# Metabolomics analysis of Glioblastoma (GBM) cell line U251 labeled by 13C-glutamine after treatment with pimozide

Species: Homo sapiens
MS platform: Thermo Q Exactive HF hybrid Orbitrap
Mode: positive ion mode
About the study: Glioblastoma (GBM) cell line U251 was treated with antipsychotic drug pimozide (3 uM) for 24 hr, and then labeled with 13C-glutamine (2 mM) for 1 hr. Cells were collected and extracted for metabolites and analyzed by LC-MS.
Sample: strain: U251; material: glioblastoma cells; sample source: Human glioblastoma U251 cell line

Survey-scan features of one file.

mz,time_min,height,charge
368.263,17.51,4.8e5,1
336.201,17.51,2.0e5,-
272.185,17.53,3.0e5,1
267.158,17.54,1.8e5,-
332.188,17.54,3.1e5,1
325.199,17.55,1.8e5,1
351.177,17.55,2.4e5,-
237.148,17.55,3.5e5,1
401.178,17.56,4.7e5,-
92.037,17.57,1.8e5,-
459.221,17.57,1.5e5,-
309.167,17.57,2.0e5,1
304.175,17.58,2.2e5,1
169.122,17.58,2.4e5,1
225.184,17.58,1.5e5,-
239.127,17.60,9.7e5,-
185.153,17.60,7.2e5,1
167.143,17.60,6.4e5,1
258.206,17.60,3.0e5,1
207.136,17.60,2.2e5,-
240.195,17.60,1.5e5,-
163.075,17.60,6.6e5,1
235.180,17.60,6.1e5,1
123.117,17.60,2.5e5,-
218.154,17.60,1.9e5,-
227.164,17.63,2.2e5,-
199.180,17.63,1.9e5,-
181.122,17.64,9.0e5,1
121.101,17.64,8.0e5,1
139.112,17.64,4.0e5,1
203.143,17.64,2.5e5,1
163.111,17.64,1.7e5,-
303.199,17.65,2.6e5,-
246.169,17.65,2.0e5,-
336.202,17.65,1.5e5,-
158.154,17.66,1.1e6,1
87.044,17.66,9.9e5,1
293.172,17.66,7.3e5,1
271.190,17.66,4.8e5,-
227.125,17.66,4.1e5,1
